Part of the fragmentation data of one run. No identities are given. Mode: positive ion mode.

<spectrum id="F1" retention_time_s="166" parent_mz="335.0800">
<mz>111.0437 119.0852 185.0947 189.1621 191.1419 219.1359 233.1526 253.1939 271.2044 279.0401 281.1883 289.2147 299.1989 317.2094</mz>
<RelativeIntensity>7 5 7 5 5 5 5 7 10 100 13 8 42 69</RelativeIntensity>
</spectrum>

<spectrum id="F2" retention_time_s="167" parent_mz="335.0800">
<mz>173.1028 181.0863 189.0668 207.1480 260.9961 265.1491 271.1768 278.9766 281.0030 289.2123 291.1887 299.1431 317.1567 318.0081</mz>
<RelativeIntensity>2 2 4 3 3 2 4 15 4 4 3 23 100 2</RelativeIntensity>
</spectrum>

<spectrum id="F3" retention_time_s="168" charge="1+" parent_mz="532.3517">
<mz>319.1086 375.1706 431.2329 487.2952 532.3530</mz>
<RelativeIntensity>4 100 79 29 5</RelativeIntensity>
</spectrum>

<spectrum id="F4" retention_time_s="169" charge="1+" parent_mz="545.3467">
<mz>444.2857 463.5011 472.2864 482.1760 483.2861 485.3409 487.4389 488.2570 500.3801 503.3930 518.7056 527.4832 528.3939 536.4653</mz>
<RelativeIntensity>18 18 19 39 24 50 16 16 18 77 18 100 19 20</RelativeIntensity>
</spectrum>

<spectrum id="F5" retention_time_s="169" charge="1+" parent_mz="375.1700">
<mz>263.0453 319.1078 375.1702</mz>
<RelativeIntensity>100 83 19</RelativeIntensity>
</spectrum>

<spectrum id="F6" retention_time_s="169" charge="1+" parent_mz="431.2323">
<mz>98.9837 263.0450 319.1078 375.1703 431.2344</mz>
<RelativeIntensity>2 10 61 100 1</RelativeIntensity>
</spectrum>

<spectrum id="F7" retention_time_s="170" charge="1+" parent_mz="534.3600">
<mz>100.9978 220.2736 259.8169 320.1075 375.1686 376.1731 377.1765 385.3450 431.2310 432.2350 433.2384 488.2966 489.3014 534.3588</mz>
<RelativeIntensity>2 2 2 5 21 85 99 2 7 50 100 5 46 8</RelativeIntensity>
</spectrum>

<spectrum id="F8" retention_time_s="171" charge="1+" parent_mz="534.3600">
<mz>431.2393 432.2523 433.2394 487.4530 488.3467 489.2932 490.2275</mz>
<RelativeIntensity>2 11 20 3 31 100 2</RelativeIntensity>
</spectrum>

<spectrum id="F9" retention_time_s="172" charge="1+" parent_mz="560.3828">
<mz>361.2930 388.4203 390.2703 431.2924 486.7314 487.3711 497.3620 500.3734 502.4834 504.3857 515.4245 518.4976 542.3511 543.3226</mz>
<RelativeIntensity>9 8 5 10 6 100 10 11 10 14 11 9 30 17</RelativeIntensity>
</spectrum>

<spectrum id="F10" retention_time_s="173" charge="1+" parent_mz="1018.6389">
<mz>376.1687 450.3875 500.2960 516.2046 518.6198 800.5948 876.5970 882.8823 936.1912 938.6404 962.7988 1000.5386 1001.3171 1002.3646</mz>
<RelativeIntensity>52 69 30 38 61 33 47 51 35 100 37 95 44 45</RelativeIntensity>
</spectrum>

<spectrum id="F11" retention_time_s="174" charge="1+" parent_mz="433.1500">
<mz>215.1270 223.0109 226.9771 245.0254 271.2334 279.0844 321.0287 321.8939 335.2389 375.2334 376.1819 377.1394 378.0323 415.3192</mz>
<RelativeIntensity>7 6 2 8 2 19 24 2 11 4 17 100 4 3</RelativeIntensity>
</spectrum>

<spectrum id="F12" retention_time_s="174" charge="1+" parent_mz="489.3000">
<mz>140.8665 166.0018 180.1926 263.0367 319.1095 320.1108 321.1148 337.0080 375.1704 376.1739 377.1764 431.2276 433.2397 460.1092</mz>
<RelativeIntensity>1 2 2 3 4 13 15 2 11 64 100 2 15 2</RelativeIntensity>
</spectrum>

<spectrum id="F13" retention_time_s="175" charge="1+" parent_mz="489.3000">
<mz>375.1126 376.1496 377.1702 431.3595 432.2700 433.2257 433.8578 471.3213</mz>
<RelativeIntensity>1 7 12 3 29 100 5 1</RelativeIntensity>
</spectrum>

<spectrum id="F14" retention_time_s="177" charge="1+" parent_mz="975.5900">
<mz>263.0686 264.1168 319.1192 320.1418 321.1549 375.1903 376.1523 377.1606 431.2498 432.2437 433.2708 487.3235 488.3301 489.3747</mz>
<RelativeIntensity>6 3 9 10 3 41 49 23 27 52 24 53 100 57</RelativeIntensity>
</spectrum>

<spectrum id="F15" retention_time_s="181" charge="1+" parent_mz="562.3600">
<mz>115.9974 145.1827 152.9762 197.1175 238.0443 291.2298 375.1709 376.1645 431.2318 487.2946 523.7046</mz>
<RelativeIntensity>6 7 7 6 6 6 100 8 62 15 6</RelativeIntensity>
</spectrum>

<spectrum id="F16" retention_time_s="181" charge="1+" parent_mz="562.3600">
<mz>341.3030 399.4001 431.2769 471.3167 487.3158 488.3272 489.3767 499.3378 506.4040 517.4116 519.2559 527.4554 544.3786 545.4652</mz>
<RelativeIntensity>2 3 8 4 100 14 16 2 3 9 2 3 18 4</RelativeIntensity>
</spectrum>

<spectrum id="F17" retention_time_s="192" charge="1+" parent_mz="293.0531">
<mz>167.0033 197.0308 215.0295 215.7631 228.9634 243.0104 260.3194 261.0173 275.0232 275.8296</mz>
<RelativeIntensity>1 37 100 3 1 16 2 96 59 2</RelativeIntensity>
</spectrum>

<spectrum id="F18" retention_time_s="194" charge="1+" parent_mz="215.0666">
<mz>83.0815 96.9878 101.0552 119.0349 136.9884 155.0749 164.9454 172.1002 173.0696 183.0086 184.9858 197.0201 198.0843</mz>
<RelativeIntensity>17 9 24 100 3 1 14 1 1 5 4 7 1</RelativeIntensity>
</spectrum>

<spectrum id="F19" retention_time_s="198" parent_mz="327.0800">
<mz>89.0364 133.0090 174.9126 177.0299 221.0673 239.0852 250.9459 253.1926 265.1448 267.0887 283.1099 295.1510 309.1745 318.3116</mz>
<RelativeIntensity>14 44 11 26 16 11 100 2 4 3 8 3 20 4</RelativeIntensity>
</spectrum>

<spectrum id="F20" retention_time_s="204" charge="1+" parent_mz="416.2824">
<mz>177.1104 267.9290 268.9694 285.0152 327.0938 328.0789 334.1043 334.9468 353.2560 371.2047 372.0275 384.1732 398.2496 399.2391</mz>
<RelativeIntensity>4 6 69 9 5 5 21 42 5 100 10 12 8 19</RelativeIntensity>
</spectrum>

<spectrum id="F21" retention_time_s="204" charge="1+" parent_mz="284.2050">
<mz>128.9530 133.0852 144.9261 152.0560 239.1460 252.1306 284.2090</mz>
<RelativeIntensity>22 5 5 29 8 100 6</RelativeIntensity>
</spectrum>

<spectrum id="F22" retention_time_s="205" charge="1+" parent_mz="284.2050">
<mz>120.8778 133.1146 151.1184 151.9933 187.0458 196.1371 202.1141 202.8925 225.1155 239.0592 252.0735 266.1745 267.1000 284.2025</mz>
<RelativeIntensity>8 1 2 12 2 1 3 100 1 27 4 7 5 2</RelativeIntensity>
</spectrum>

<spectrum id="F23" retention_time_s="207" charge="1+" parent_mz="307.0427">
<mz>91.9081 134.9245 143.0277 144.9271 160.9006 174.0377 175.0008 176.8745 181.0238 224.9624 264.0830 289.2575 307.0424</mz>
<RelativeIntensity>1 1 1 5 12 5 100 8 2 1 4 2 69</RelativeIntensity>
</spectrum>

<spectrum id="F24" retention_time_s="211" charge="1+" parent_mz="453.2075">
<mz>274.8885 280.9560 295.0002 347.2391 354.8647 370.9240 381.3138 392.9980 394.4102 408.8644 411.2119 421.1396 434.9143 436.5059</mz>
<RelativeIntensity>18 16 16 30 100 90 18 53 24 73 34 32 31 26</RelativeIntensity>
</spectrum>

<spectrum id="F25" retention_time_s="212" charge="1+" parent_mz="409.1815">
<mz>205.1447 232.8537 245.8855 269.0368 310.8298 326.8636 328.2426 348.7323 350.7608 364.6642 373.1114 376.9723 378.9923 391.1597</mz>
<RelativeIntensity>10 22 12 19 61 22 13 29 18 100 12 33 18 72</RelativeIntensity>
</spectrum>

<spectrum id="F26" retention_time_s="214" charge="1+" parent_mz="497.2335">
<mz>321.1366 344.0308 376.9989 415.0603 437.0093 437.9819 452.8327 453.7610 455.6568 464.9868 470.9297 479.0824 479.9918 480.8806</mz>
<RelativeIntensity>41 22 28 100 30 46 74 34 26 21 30 23 48 26</RelativeIntensity>
</spectrum>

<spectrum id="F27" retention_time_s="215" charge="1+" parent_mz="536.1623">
<mz>147.0648 149.0440 167.0545 221.0832 223.0623 225.0415 239.0935 281.0497 299.0602 326.9639 341.0163 344.9744 359.0267 415.0345</mz>
<RelativeIntensity>4 61 11 13 11 4 6 80 100 6 11 24 15 48</RelativeIntensity>
</spectrum>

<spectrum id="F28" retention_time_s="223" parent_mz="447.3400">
<mz>141.0489 148.9569 288.0665 289.1054 306.2532 307.2317 310.6929 343.0354 403.1982 429.1208 430.2167 431.1522 432.0946 438.8271</mz>
<RelativeIntensity>38 5 3 55 3 16 3 5 2 7 17 100 4 5</RelativeIntensity>
</spectrum>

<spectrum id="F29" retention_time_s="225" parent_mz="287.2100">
<mz>113.0696 155.1697 177.1183 184.1180 185.1545 225.1239 227.1033 228.0544 229.0829 242.1762 255.1594 255.8480 269.1678 270.2022</mz>
<RelativeIntensity>2 10 52 8 2 6 6 5 3 4 100 4 18 20</RelativeIntensity>
</spectrum>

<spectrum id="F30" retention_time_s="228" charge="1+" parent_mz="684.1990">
<mz>149.0440 167.0546 221.0831 225.0417 239.0933 281.0493 285.0080 299.0609 341.0161 355.0675 359.0264 400.9820 418.9943 429.0861</mz>
<RelativeIntensity>30 7 33 29 17 13 24 14 63 61 100 10 6 27</RelativeIntensity>
</spectrum>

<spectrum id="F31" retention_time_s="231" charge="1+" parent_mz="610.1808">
<mz>149.0442 221.0830 222.0832 239.0933 281.0496 282.0499 285.0084 286.0083 299.0602 300.0610 355.0681 356.0688 401.9813 416.0352</mz>
<RelativeIntensity>22 25 14 14 17 13 28 20 18 12 74 100 12 10</RelativeIntensity>
</spectrum>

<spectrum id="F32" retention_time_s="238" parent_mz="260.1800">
<mz>85.0952 149.1566 169.1696 185.0437 201.1172 202.1154 215.0465 216.0935 218.0892 225.1233 228.1508 228.8329 242.1742 243.1285</mz>
<RelativeIntensity>19 3 7 3 100 8 15 7 2 8 2 3 51 25</RelativeIntensity>
</spectrum>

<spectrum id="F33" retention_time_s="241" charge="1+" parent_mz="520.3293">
<mz>276.2076 282.0256 326.2219 377.3152 379.1959 389.0992 457.4751 460.2759 470.4945 475.3384 485.1500 502.2696 503.3032 504.1971</mz>
<RelativeIntensity>3 2 3 2 2 2 5 3 3 13 2 19 100 5</RelativeIntensity>
</spectrum>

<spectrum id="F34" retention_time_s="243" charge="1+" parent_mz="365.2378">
<mz>156.1374 174.1478 192.1590 224.1010 232.1888 256.1277 288.1539</mz>
<RelativeIntensity>6 100 1 3 2 24 4</RelativeIntensity>
</spectrum>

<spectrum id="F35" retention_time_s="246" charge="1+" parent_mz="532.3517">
<mz>103.0291 129.1077 133.0848 156.8534 311.8116 319.1061 375.1700 431.2318 432.2003 453.7233 468.4848 474.7443 487.2953 525.9378</mz>
<RelativeIntensity>2 2 3 2 2 5 100 56 2 2 2 2 15 2</RelativeIntensity>
</spectrum>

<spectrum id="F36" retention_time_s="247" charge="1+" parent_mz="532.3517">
<mz>323.2549 431.2663 451.3882 469.5632 486.4548 487.3273 488.3039 514.2136 515.3057</mz>
<RelativeIntensity>1 25 1 2 2 100 4 2 11</RelativeIntensity>
</spectrum>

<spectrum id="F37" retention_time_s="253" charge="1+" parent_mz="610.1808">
<mz>149.0441 167.0549 221.0832 225.0422 239.0936 266.9984 281.0498 285.0082 299.0602 344.9745 355.0681 400.9825 415.0338 418.9930</mz>
<RelativeIntensity>18 3 28 3 14 3 15 29 17 4 100 10 8 6</RelativeIntensity>
</spectrum>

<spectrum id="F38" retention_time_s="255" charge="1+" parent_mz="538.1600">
<mz>149.0440 151.0407 167.0541 223.0643 281.0496 282.0499 283.0468 299.0600 300.0616 301.0572 343.0142 346.9721 361.0244 417.0328</mz>
<RelativeIntensity>77 27 17 13 60 25 81 82 33 100 13 30 19 74</RelativeIntensity>
</spectrum>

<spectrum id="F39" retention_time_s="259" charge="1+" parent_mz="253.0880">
<mz>121.1283 161.2016 165.1962 177.0193 189.0891 193.1812 195.0699 197.0507 207.1907 211.0554 217.1736 225.2505 235.1446 236.1868</mz>
<RelativeIntensity>4 4 6 6 5 6 23 16 8 14 10 6 100 5</RelativeIntensity>
</spectrum>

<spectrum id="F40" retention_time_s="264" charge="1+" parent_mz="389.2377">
<mz>185.2161 186.1896 199.1776 200.0940 243.1614 244.1575 288.1539 289.1653 315.2222 327.1501 345.0902 358.3125 372.1884 373.1632</mz>
<RelativeIntensity>6 8 14 20 6 9 33 100 14 11 12 11 10 9</RelativeIntensity>
</spectrum>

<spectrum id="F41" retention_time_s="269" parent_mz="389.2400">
<mz>98.0961 116.0700 130.0855 185.1270 187.1420 199.1427 243.1324 245.1479 274.1754 288.1901 300.1894 314.2054 357.2110 389.2374</mz>
<RelativeIntensity>2 12 3 3 1 9 6 4 1 53 2 3 3 100</RelativeIntensity>
</spectrum>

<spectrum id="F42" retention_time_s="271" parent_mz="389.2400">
<mz>185.0656 199.0898 243.1533 273.9845 288.1296 289.1875 300.3078 314.2620 331.2716 344.2307 346.1187 357.3527 371.2488 372.2399</mz>
<RelativeIntensity>3 17 8 3 100 8 3 10 3 7 3 10 9 3</RelativeIntensity>
</spectrum>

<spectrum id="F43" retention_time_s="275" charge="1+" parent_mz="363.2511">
<mz>99.0549 149.0501 233.1747 247.1257 251.1006 265.1382 265.7935 286.9932 289.2122 300.1415 305.2538 318.0624 345.2315 346.2225</mz>
<RelativeIntensity>32 18 5 100 4 15 3 4 3 5 4 10 35 8</RelativeIntensity>
</spectrum>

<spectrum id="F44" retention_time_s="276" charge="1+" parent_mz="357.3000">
<mz>113.0890 115.0299 133.0460 137.0781 145.0182 155.1627 227.1453 245.1504 294.0907 299.1923 301.1153 312.2673 325.2050 339.2406</mz>
<RelativeIntensity>15 51 38 20 8 24 24 100 7 18 7 12 20 23</RelativeIntensity>
</spectrum>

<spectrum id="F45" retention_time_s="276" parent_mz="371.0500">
<mz>101.0592 111.0435 116.9675 129.0541 159.0139 161.0299 192.8978 195.0349 268.9485 285.0074 310.9954 329.0060 353.0419 371.0541</mz>
<RelativeIntensity>2 4 15 5 3 2 2 100 8 2 10 10 3 5</RelativeIntensity>
</spectrum>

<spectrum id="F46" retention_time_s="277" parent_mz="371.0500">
<mz>111.0985 129.0723 147.0098 195.0097 241.1512 259.1425 259.9933 268.2321 313.2543 315.1458 326.2251 329.0022 353.0121 355.1189</mz>
<RelativeIntensity>8 27 18 9 36 100 3 7 6 5 5 32 26 37</RelativeIntensity>
</spectrum>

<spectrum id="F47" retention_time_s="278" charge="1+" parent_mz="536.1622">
<mz>147.0650 149.0441 167.0546 221.0830 223.0622 225.0418 239.0939 281.0498 299.0603 326.9638 341.0161 344.9744 359.0270 415.0346</mz>
<RelativeIntensity>4 57 13 13 12 3 6 78 100 6 11 22 15 47</RelativeIntensity>
</spectrum>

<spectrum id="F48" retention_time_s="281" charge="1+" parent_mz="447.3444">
<mz>99.1199 141.1477 149.0283 289.1074 301.0389 307.1571 343.1963 387.2367 391.3132 402.3968 429.3065 430.2358 431.1963 432.1613</mz>
<RelativeIntensity>14 74 5 100 4 33 4 5 4 7 20 7 72 4</RelativeIntensity>
</spectrum>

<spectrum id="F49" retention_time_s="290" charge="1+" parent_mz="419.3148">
<mz>85.0859 127.0306 149.0357 167.0431 275.0999 275.7184 293.2491 293.8867 356.2340 374.4011 375.3586 377.0312 401.1392 402.1441</mz>
<RelativeIntensity>17 59 16 4 100 4 53 3 6 4 3 3 15 7</RelativeIntensity>
</spectrum>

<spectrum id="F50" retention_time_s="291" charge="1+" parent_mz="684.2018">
<mz>149.0441 167.0548 221.0830 225.0417 239.0934 281.0506 285.0080 299.0595 341.0162 355.0678 359.0268 400.9836 418.9905 429.0865</mz>
<RelativeIntensity>27 5 42 30 20 13 22 12 73 63 100 9 8 35</RelativeIntensity>
</spectrum>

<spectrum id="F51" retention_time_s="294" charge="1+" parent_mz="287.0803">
<mz>111.0608 167.1023 177.0174 186.0867 215.1895 218.8253 224.1247 228.0296 231.1008 241.2219 255.3036 269.2503 270.2558 270.9803</mz>
<RelativeIntensity>3 2 100 2 3 2 2 3 3 4 3 17 15 3</RelativeIntensity>
</spectrum>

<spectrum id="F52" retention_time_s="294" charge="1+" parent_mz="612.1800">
<mz>149.0442 221.0827 223.0797 239.0925 281.0491 285.0080 287.0052 299.0598 301.0566 355.0678 356.0689 357.0657 402.9826 417.0307</mz>
<RelativeIntensity>21 28 13 12 13 31 22 18 19 64 45 100 13 13</RelativeIntensity>
</spectrum>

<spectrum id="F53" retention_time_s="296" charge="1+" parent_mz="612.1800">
<mz>221.1203 266.9435 268.9505 281.0547 282.1247 355.0691 356.0425 357.0417 371.1925 373.2263 427.3499 579.0921 594.2087 595.2335</mz>
<RelativeIntensity>3 4 3 6 3 50 32 100 2 6 4 9 8 8</RelativeIntensity>
</spectrum>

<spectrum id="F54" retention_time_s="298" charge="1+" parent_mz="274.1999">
<mz>116.9672 117.9706 128.0701 142.8653 173.1273 181.0665 187.1436 196.1117 201.0452 203.0311 219.0547 222.9904 258.0175 261.9993</mz>
<RelativeIntensity>61 19 54 15 100 17 28 64 35 41 34 16 18 18</RelativeIntensity>
</spectrum>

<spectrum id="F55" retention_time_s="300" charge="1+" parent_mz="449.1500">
<mz>116.9666 147.1159 163.0171 173.1927 228.7773 255.0014 260.9913 266.0496 337.0221 393.0846 432.0067 449.1468</mz>
<RelativeIntensity>1 4 1 1 1 2 23 1 59 100 1 24</RelativeIntensity>
</spectrum>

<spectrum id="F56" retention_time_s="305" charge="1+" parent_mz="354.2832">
<mz>103.0597 175.0465 249.1946 255.2205 267.0068 281.1885 291.2407 296.2646 301.1768 309.2710 319.3446 322.1013 336.3513 337.2249</mz>
<RelativeIntensity>100 67 1 3 4 2 2 1 1 10 2 1 15 36</RelativeIntensity>
</spectrum>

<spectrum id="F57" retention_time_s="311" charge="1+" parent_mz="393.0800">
<mz>95.0852 98.9834 109.1008 120.9779 151.0143 155.0095 163.0142 175.0134 227.0444 239.0450 243.0755 267.1659 337.0217 393.0837</mz>
<RelativeIntensity>6 11 4 2 7 29 13 6 6 7 4 3 100 34</RelativeIntensity>
</spectrum>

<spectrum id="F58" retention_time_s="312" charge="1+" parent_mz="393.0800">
<mz>113.0717 149.0256 150.0353 151.0632 154.9234 239.2194 281.1345 330.3467 335.3121 337.0680 348.1919 361.3193 375.2745 376.3077</mz>
<RelativeIntensity>11 11 7 6 60 13 9 5 4 100 13 13 48 6</RelativeIntensity>
</spectrum>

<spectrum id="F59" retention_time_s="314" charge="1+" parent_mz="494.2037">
<mz>113.0565 289.2174 347.2163 364.3217 385.0356 396.3434 431.3240 449.2514 450.0638 459.0424 462.3620 476.1042 476.9819 483.0798</mz>
<RelativeIntensity>9 12 6 8 8 8 25 100 7 14 9 50 16 8</RelativeIntensity>
</spectrum>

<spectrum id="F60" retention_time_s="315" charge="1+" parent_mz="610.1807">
<mz>149.0441 167.0546 221.0830 239.0933 266.9972 281.0496 285.0081 299.0601 344.9744 355.0679 400.9828 415.0339 418.9919 425.3230</mz>
<RelativeIntensity>16 4 27 13 4 14 30 18 5 100 11 9 7 2</RelativeIntensity>
</spectrum>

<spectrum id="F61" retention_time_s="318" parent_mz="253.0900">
<mz>123.1136 141.0998 165.1897 175.1564 179.0649 193.0880 195.1094 197.2101 207.2562 210.8508 217.2429 221.2002 235.1626 236.1129</mz>
<RelativeIntensity>4 3 6 8 4 9 23 4 15 7 30 6 100 8</RelativeIntensity>
</spectrum>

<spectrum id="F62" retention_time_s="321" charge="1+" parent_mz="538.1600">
<mz>281.1040 282.0955 283.0566 301.1484 347.3110 417.1501 493.4814 503.5389 505.1212 506.0250 515.5522 521.1018</mz>
<RelativeIntensity>8 7 11 1 2 1 2 2 44 1 1 100</RelativeIntensity>
</spectrum>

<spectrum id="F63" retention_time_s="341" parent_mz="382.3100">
<mz>103.1257 175.0144 179.0495 293.2515 308.2481 319.1930 323.2387 324.1904 337.1824 346.4136 347.2552 350.3605 364.1776 365.2417</mz>
<RelativeIntensity>100 61 5 7 7 32 28 6 85 8 11 6 69 42</RelativeIntensity>
</spectrum>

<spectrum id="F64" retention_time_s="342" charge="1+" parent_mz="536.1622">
<mz>147.0648 149.0440 167.0543 221.0829 223.0624 225.0411 239.0933 281.0496 299.0601 326.9633 341.0159 344.9743 359.0266 415.0344</mz>
<RelativeIntensity>5 59 11 12 12 4 5 80 100 6 10 26 16 49</RelativeIntensity>
</spectrum>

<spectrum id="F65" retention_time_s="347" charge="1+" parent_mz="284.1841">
<mz>158.1154 166.2004 207.1386 224.0746 238.2212 239.1552 240.0865 241.2314 242.9145 248.2545 249.0941 256.3173 266.2461 267.2151</mz>
<RelativeIntensity>5 5 3 5 8 100 3 7 3 4 6 5 35 23</RelativeIntensity>
</spectrum>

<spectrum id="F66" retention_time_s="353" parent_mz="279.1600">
<mz>148.9417 151.0928 163.0740 165.1330 167.0259 181.0717 191.1125 204.9744 219.0749 221.2021 223.1316 243.1610 251.1305 261.1664</mz>
<RelativeIntensity>31 2 4 2 4 2 2 100 3 2 4 7 3 27</RelativeIntensity>
</spectrum>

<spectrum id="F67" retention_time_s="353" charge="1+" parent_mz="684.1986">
<mz>149.0441 221.0829 225.0413 239.0931 281.0495 285.0081 299.0600 341.0158 355.0678 359.0263 400.9831 418.9939 429.0861 474.9967</mz>
<RelativeIntensity>33 38 34 17 15 21 18 71 59 100 13 8 37 8</RelativeIntensity>
</spectrum>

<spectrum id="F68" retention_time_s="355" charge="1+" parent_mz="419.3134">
<mz>85.0921 127.0242 148.9677 265.2143 275.1292 289.2481 293.1416 356.1752 359.2160 374.1744 377.0947 401.1946 402.0269 410.2786</mz>
<RelativeIntensity>13 53 13 10 100 4 40 8 5 6 7 28 12 4</RelativeIntensity>
</spectrum>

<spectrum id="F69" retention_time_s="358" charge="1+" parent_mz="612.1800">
<mz>149.0441 221.0834 223.0800 239.0922 281.0499 285.0081 287.0052 299.0609 301.0572 355.0681 356.0687 357.0660 402.9799 417.0332</mz>
<RelativeIntensity>22 25 17 14 13 26 21 17 16 62 36 100 17 14</RelativeIntensity>
</spectrum>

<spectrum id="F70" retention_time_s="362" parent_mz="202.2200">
<mz>82.0656 113.0219 128.0571 142.1487 142.8539 159.9514 160.9983 170.1430 184.0844 185.1087</mz>
<RelativeIntensity>1 2 2 100 6 6 7 3 38 43</RelativeIntensity>
</spectrum>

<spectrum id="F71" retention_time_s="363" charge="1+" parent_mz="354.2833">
<mz>103.0522 163.1405 175.0636 192.2156 255.1919 267.0601 291.2747 296.1832 309.2975 318.3735 319.2902 336.3748 337.2441</mz>
<RelativeIntensity>100 1 73 1 2 3 2 1 8 2 2 13 36</RelativeIntensity>
</spectrum>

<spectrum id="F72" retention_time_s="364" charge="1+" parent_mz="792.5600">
<mz>465.4149 509.2543 605.6339 606.6077 607.5928 608.4426 651.6263 659.4855 705.2832 748.7863 756.4735 757.6035 774.5046 775.4432</mz>
<RelativeIntensity>1 3 19 23 100 3 8 1 2 1 1 2 5 3</RelativeIntensity>
</spectrum>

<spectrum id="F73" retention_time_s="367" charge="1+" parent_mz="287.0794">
<mz>155.1498 177.0158 178.0870 205.0490 213.1280 224.9509 226.2207 227.0833 231.0630 243.2494 244.2202 255.2557 269.2441 270.2480</mz>
<RelativeIntensity>4 100 4 4 7 6 4 12 6 3 4 5 32 27</RelativeIntensity>
</spectrum>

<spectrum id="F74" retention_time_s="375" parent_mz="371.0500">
<mz>111.0438 116.9674 118.9830 129.0544 159.0138 184.8545 192.8961 195.0347 268.2619 268.9481 269.1284 285.0093 310.9948 329.0045</mz>
<RelativeIntensity>2 28 2 3 2 2 3 100 2 10 1 2 6 3</RelativeIntensity>
</spectrum>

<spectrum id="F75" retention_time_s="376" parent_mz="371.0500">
<mz>129.0512 146.9992 195.0768 241.1586 259.1827 295.0698 307.3524 311.1386 326.2712 327.2493 329.0332 353.3246 354.4066 355.1203</mz>
<RelativeIntensity>27 27 13 22 100 6 4 7 9 5 45 28 6 44</RelativeIntensity>
</spectrum>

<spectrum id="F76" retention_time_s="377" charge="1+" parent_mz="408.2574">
<mz>97.1182 99.1055 111.0449 113.0830 202.2409 278.2222 345.2053 348.2121 363.1923 372.2916 373.2697 376.1715 390.2737 391.2958</mz>
<RelativeIntensity>12 15 11 11 12 15 42 10 100 8 13 8 69 18</RelativeIntensity>
</spectrum>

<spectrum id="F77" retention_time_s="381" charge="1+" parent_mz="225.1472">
<mz>99.1152 109.1081 123.0470 137.1081 147.1400 151.1888 153.0654 165.1975 167.1019 179.1459 189.1021 193.1714 197.2084 207.1190</mz>
<RelativeIntensity>5 5 8 5 6 17 8 9 7 21 26 10 9 100</RelativeIntensity>
</spectrum>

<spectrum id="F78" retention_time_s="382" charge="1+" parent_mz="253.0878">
<mz>125.1666 139.0353 175.1595 176.9716 193.2406 195.0817 197.1641 207.1417 207.9446 211.0033 217.2426 225.1996 235.1665 236.1865</mz>
<RelativeIntensity>5 5 4 5 13 30 9 16 4 24 22 3 100 6</RelativeIntensity>
</spectrum>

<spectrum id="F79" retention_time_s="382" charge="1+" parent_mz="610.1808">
<mz>149.0439 167.0540 221.0827 239.0933 266.9972 281.0493 285.0078 299.0599 344.9740 355.0676 400.9828 415.0343 418.9925 425.3229</mz>
<RelativeIntensity>15 3 27 13 4 13 29 20 5 100 10 8 6 3</RelativeIntensity>
</spectrum>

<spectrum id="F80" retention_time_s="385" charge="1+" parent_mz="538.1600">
<mz>149.0441 151.0409 167.0544 223.0634 281.0499 282.0502 283.0469 299.0600 300.0606 301.0573 343.0138 346.9724 361.0240 417.0327</mz>
<RelativeIntensity>95 27 19 12 71 27 76 80 34 100 11 34 16 86</RelativeIntensity>
</spectrum>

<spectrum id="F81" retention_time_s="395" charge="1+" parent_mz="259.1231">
<mz>135.1596 149.1366 163.0833 164.2080 200.9993 203.0662 213.0431 214.1101 214.9817 217.9285 227.2379 231.1684 241.1543 242.0411</mz>
<RelativeIntensity>13 13 10 7 12 42 15 8 11 10 29 9 100 59</RelativeIntensity>
</spectrum>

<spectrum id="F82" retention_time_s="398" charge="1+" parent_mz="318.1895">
<mz>99.1366 113.0298 157.0193 204.9336 215.2267 255.1891 257.9828 261.0968 262.1390 273.1643 282.1347 300.2518 301.1478 302.0911</mz>
<RelativeIntensity>2 21 2 1 1 4 4 3 3 5 1 22 100 2</RelativeIntensity>
</spectrum>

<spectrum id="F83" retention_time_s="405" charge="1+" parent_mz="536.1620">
<mz>147.0646 149.0439 167.0543 184.0719 221.0827 223.0620 239.0929 281.0495 299.0600 326.9637 341.0156 344.9741 359.0266 415.0342</mz>
<RelativeIntensity>4 55 12 5 12 10 6 79 100 6 11 24 14 43</RelativeIntensity>
</spectrum>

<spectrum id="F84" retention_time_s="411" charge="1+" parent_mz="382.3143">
<mz>175.0504 284.2033 297.0421 301.2527 319.2067 322.2366 324.3169 337.2032 337.9851 340.1410 346.3416 347.3492 364.2798 365.2239</mz>
<RelativeIntensity>75 8 5 5 18 11 10 100 5 10 10 17 83 73</RelativeIntensity>
</spectrum>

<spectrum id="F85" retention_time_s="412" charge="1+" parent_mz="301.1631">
<mz>173.2060 191.1125 240.2070 240.9465 245.1770 256.0989 257.0697 259.2012 259.9198 263.2311 266.1787 273.2453 283.1165 284.0784</mz>
<RelativeIntensity>5 7 100 13 7 18 7 6 4 5 6 6 52 19</RelativeIntensity>
</spectrum>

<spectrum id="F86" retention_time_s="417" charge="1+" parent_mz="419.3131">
<mz>71.0965 127.0622 149.0553 265.2244 275.0446 293.1514 301.1683 356.2427 359.1286 360.2629 374.2902 383.2318 401.1482 402.4706</mz>
<RelativeIntensity>11 89 20 13 100 50 7 7 14 6 6 7 37 7</RelativeIntensity>
</spectrum>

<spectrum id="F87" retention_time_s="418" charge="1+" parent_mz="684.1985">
<mz>149.0440 221.0829 223.0611 225.0415 239.0937 281.0502 285.0085 299.0606 341.0159 355.0676 359.0266 400.9836 418.9923 429.0865</mz>
<RelativeIntensity>30 41 6 31 18 11 22 14 62 66 100 10 5 32</RelativeIntensity>
</spectrum>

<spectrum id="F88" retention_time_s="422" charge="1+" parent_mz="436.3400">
<mz>100.1222 155.0217 228.9898 229.9918 306.1871 323.0590 323.9749 324.9238 373.2699 380.1298 391.1939 392.3124 418.2490 419.3349</mz>
<RelativeIntensity>2 2 5 2 2 3 2 4 4 9 100 12 11 11</RelativeIntensity>
</spectrum>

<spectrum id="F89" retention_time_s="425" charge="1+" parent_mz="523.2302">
<mz>329.0425 449.4659 459.5168 462.3629 463.3420 465.3724 474.9384 477.6948 487.3743 491.1617 504.5040 505.3112 506.2658 509.3705</mz>
<RelativeIntensity>13 10 11 15 16 27 14 20 29 10 28 100 31 13</RelativeIntensity>
</spectrum>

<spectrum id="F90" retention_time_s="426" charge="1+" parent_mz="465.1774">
<mz>255.2092 259.0162 331.2129 377.1382 387.1924 388.2968 409.1084 409.9195 420.4144 433.1541 434.1618 446.3681 447.4740 448.2258</mz>
<RelativeIntensity>2 3 3 3 65 2 73 2 2 100 2 1 5 4</RelativeIntensity>
</spectrum>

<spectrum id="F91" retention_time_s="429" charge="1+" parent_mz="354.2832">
<mz>103.0911 162.1398 163.1451 175.0459 267.0479 291.2474 309.2276 336.2921 337.2378</mz>
<RelativeIntensity>100 3 3 77 1 4 8 12 44</RelativeIntensity>
</spectrum>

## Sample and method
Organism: Mus musculus
Instrument: LTQ Orbitrap Velos
Time: 2 days
Material: lung
Method: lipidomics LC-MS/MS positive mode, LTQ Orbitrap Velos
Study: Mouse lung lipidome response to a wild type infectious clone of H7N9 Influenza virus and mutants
